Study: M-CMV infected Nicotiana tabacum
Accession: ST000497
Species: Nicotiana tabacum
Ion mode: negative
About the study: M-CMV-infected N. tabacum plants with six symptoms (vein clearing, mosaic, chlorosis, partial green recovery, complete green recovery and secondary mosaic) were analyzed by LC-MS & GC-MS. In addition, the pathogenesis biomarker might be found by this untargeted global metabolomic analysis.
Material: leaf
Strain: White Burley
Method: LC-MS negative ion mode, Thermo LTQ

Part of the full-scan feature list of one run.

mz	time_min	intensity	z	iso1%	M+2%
542.1	6.13	1.4e3	-	-	-
200.2	6.13	1.1e3	-	-	-
176.1	6.13	8.3e2	-	-	-
509.5	6.13	7.1e2	-	-	-
399.9	6.13	3.9e3	-	-	-
507.6	6.13	3.8e3	-	-	-
682.3	6.13	3.0e3	-	-	-
370.7	6.13	2.3e3	-	-	-
830.1	6.13	1.8e3	-	-	-
625.4	6.13	1.7e3	1	56	-
677.0	6.13	1.6e3	-	-	-
591.6	6.13	1.5e3	-	-	-
794.5	6.13	1.5e3	-	-	-
901.9	6.13	1.4e3	-	-	-
657.1	6.14	3.5e3	-	-	-
672.7	6.14	2.9e3	-	-	-
694.1	6.14	2.9e3	-	-	-
765.3	6.14	2.2e3	-	-	-
547.7	6.14	2.0e3	-	-	-
684.3	6.14	1.8e3	-	-	-
630.7	6.14	1.8e3	-	-	-
301.3	6.14	1.4e3	-	-	-
369.5	6.14	1.1e3	-	-	-
935.7	6.14	1.1e3	-	-	-
665.0	6.15	5.5e3	1	64	-
610.8	6.15	4.1e3	1	49	-
180.1	6.15	3.7e3	-	-	-
622.9	6.15	3.5e3	-	-	-
692.6	6.15	3.2e3	-	-	-
821.6	6.15	3.0e3	-	-	-
410.6	6.15	2.9e3	-	-	-
809.7	6.15	1.9e3	1	78	-
412.6	6.15	1.3e3	-	-	-
903.4	6.15	1.2e3	-	-	-
734.9	6.15	1.2e3	-	-	-
565.5	6.15	1.0e3	-	-	-
476.6	6.16	4.4e3	-	-	-
360.5	6.16	4.0e3	-	-	-
651.8	6.16	3.7e3	-	-	-
818.3	6.16	3.2e3	-	-	-
673.7	6.16	3.1e3	-	-	-
608.7	6.16	2.9e3	-	-	-
641.4	6.16	2.7e3	-	-	-
181.1	6.16	2.7e3	-	-	-
474.9	6.16	2.6e3	-	-	-
452.6	6.16	2.6e3	-	-	-
226.3	6.16	2.3e3	-	-	-
943.1	6.16	2.2e3	-	-	-
596.5	6.16	2.2e3	-	-	-
606.9	6.16	2.0e3	-	-	-
628.6	6.16	1.8e3	-	-	-
487.6	6.16	1.5e3	-	-	-
741.0	6.16	1.3e3	-	-	-
496.6	6.16	1.3e3	-	-	-
851.2	6.16	1.2e3	-	-	-
326.5	6.16	1.1e3	-	-	-
457.6	6.16	1.0e3	-	-	-
580.5	6.16	1.0e3	-	-	-
396.8	6.16	4.8e3	-	-	-
152.1	6.16	3.9e3	-	-	-
111.0	6.16	2.2e3	-	-	-
541.8	6.16	2.0e3	-	-	-
191.2	6.16	2.0e3	-	-	-
478.6	6.16	1.8e3	-	-	-
807.7	6.16	1.6e3	-	-	-
549.6	6.16	1.6e3	-	-	-
629.7	6.16	1.5e3	-	-	-
911.1	6.16	1.5e3	-	-	-
307.4	6.16	1.3e3	-	-	-
221.2	6.16	1.3e3	-	-	-
421.4	6.16	1.3e3	-	-	-
192.2	6.16	8.7e2	-	-	-
929.9	6.17	5.2e3	-	-	-
819.1	6.17	4.7e3	-	-	-
720.7	6.17	4.3e3	-	-	-
395.1	6.17	2.6e3	-	-	-
612.4	6.17	2.5e3	-	-	-
578.6	6.17	2.1e3	-	-	-
568.7	6.17	1.3e3	-	-	-
815.9	6.17	1.3e3	-	-	-
626.7	6.17	1.2e3	-	-	-
244.3	6.17	7.7e2	-	-	-
669.5	6.18	5.1e3	-	-	-
664.0	6.18	4.9e3	-	-	-
640.3	6.18	3.5e3	-	-	-
464.4	6.18	2.7e3	-	-	-
707.8	6.18	2.5e3	-	-	-
706.6	6.18	1.7e3	-	-	-
607.9	6.18	1.6e3	-	-	-
894.1	6.18	1.6e3	-	-	-
609.5	6.18	1.4e3	-	-	-
538.6	6.18	1.3e3	-	-	-
548.8	6.18	1.0e3	-	-	-
728.7	6.18	9.8e2	-	-	-
621.8	6.19	5.7e3	-	-	-
639.7	6.19	3.7e3	-	-	-
354.4	6.19	3.6e3	-	-	-
696.8	6.19	2.6e3	-	-	-
806.6	6.19	2.2e3	-	-	-
523.4	6.19	1.5e3	-	-	-
291.4	6.19	1.3e3	-	-	-
957.6	6.19	1.2e3	-	-	-
954.1	6.19	1.1e3	-	-	-
154.1	6.19	1.1e3	-	-	-
233.2	6.19	9.9e2	-	-	-
906.5	6.19	9.5e2	-	-	-
641.7	6.19	2.9e3	-	-	-
681.4	6.19	2.1e3	-	-	-
677.9	6.19	1.9e3	-	-	-
726.8	6.19	1.5e3	-	-	-
778.4	6.19	1.3e3	-	-	-
638.5	6.20	5.1e3	-	-	-
883.1	6.20	3.6e3	-	-	-
843.7	6.20	3.0e3	-	-	-
688.0	6.20	2.9e3	-	-	-
722.7	6.20	1.9e3	-	-	-
691.8	6.20	1.9e3	-	-	-
957.0	6.20	1.9e3	-	-	-
683.7	6.20	1.6e3	-	-	-
424.8	6.20	1.6e3	-	-	-
856.3	6.20	1.3e3	-	-	-
235.2	6.20	1.3e3	-	-	-
315.0	6.20	1.0e3	-	-	-
356.4	6.21	4.1e3	-	-	-
816.4	6.21	3.6e3	-	-	-
689.4	6.21	3.6e3	-	-	-
789.0	6.21	3.0e3	-	-	-
808.0	6.21	2.0e3	-	-	-
804.0	6.21	1.8e3	-	-	-
672.6	6.21	1.7e3	-	-	-
609.9	6.21	1.7e3	-	-	-
656.9	6.21	1.6e3	-	-	-
687.0	6.21	1.2e3	-	-	-
973.2	6.21	7.0e2	-	-	-
889.2	6.22	4.7e3	1	68	-
930.9	6.22	4.3e3	-	-	-
391.4	6.22	2.5e3	-	-	-
733.7	6.22	2.5e3	-	-	-
757.7	6.22	2.1e3	-	-	-
349.4	6.22	1.8e3	-	-	-
370.2	6.22	1.7e3	-	-	-
736.6	6.22	1.5e3	1	72	-
546.7	6.22	1.2e3	-	-	-
782.9	6.22	1.2e3	-	-	-
735.7	6.22	1.2e3	-	-	-
384.3	6.22	8.5e2	-	-	-
429.4	6.22	7.3e2	-	-	-
134.1	6.22	4.4e3	-	-	-
390.3	6.22	4.0e3	-	-	-
674.8	6.22	3.6e3	-	-	-
506.3	6.22	3.5e3	-	-	-
644.1	6.22	2.9e3	-	-	-
658.5	6.22	2.6e3	-	-	-
944.1	6.22	2.4e3	-	-	-
699.6	6.22	2.4e3	-	-	-
747.7	6.22	2.4e3	-	-	-
942.0	6.22	1.6e3	-	-	-
971.7	6.22	1.4e3	-	-	-
770.7	6.22	1.3e3	-	-	-
829.7	6.22	1.3e3	-	-	-
857.1	6.22	1.2e3	-	-	-
902.8	6.22	1.2e3	-	-	-
851.5	6.22	8.9e2	-	-	-
895.4	6.22	8.5e2	-	-	-
820.4	6.23	4.7e3	-	-	-
695.6	6.23	4.6e3	1	38	-
172.4	6.23	4.2e3	-	-	-
352.9	6.23	3.8e3	-	-	-
844.1	6.23	3.6e3	-	-	-
153.1	6.23	3.5e3	-	-	-
675.7	6.23	3.1e3	-	-	-
775.8	6.23	3.0e3	-	-	-
793.7	6.23	2.5e3	-	-	-
801.9	6.23	2.4e3	-	-	-
780.5	6.23	2.3e3	1	42	-
387.2	6.23	2.1e3	-	-	-
678.2	6.23	2.1e3	-	-	-
389.3	6.23	2.0e3	-	-	-
585.8	6.23	1.4e3	-	-	-
265.2	6.23	1.4e3	-	-	-
779.6	6.23	1.3e3	-	-	-
326.7	6.23	1.3e3	-	-	-
599.5	6.23	1.3e3	-	-	-
221.0	6.23	1.2e3	-	-	-
896.4	6.23	1.2e3	-	-	-
712.4	6.23	1.0e3	-	-	-
795.5	6.23	8.2e2	-	-	-
819.4	6.24	4.2e3	-	-	-
663.5	6.24	3.4e3	-	-	-
830.6	6.24	2.7e3	-	-	-
869.0	6.24	2.5e3	-	-	-
787.6	6.24	2.4e3	-	-	-
671.6	6.24	2.2e3	-	-	-
337.5	6.24	2.1e3	-	-	-
817.4	6.24	1.7e3	-	-	-
708.7	6.24	1.3e3	-	-	-
200.1	6.24	1.3e3	-	-	-
957.2	6.24	1.0e3	-	-	-
551.6	6.24	1.0e3	-	-	-
914.6	6.24	9.9e2	-	-	-
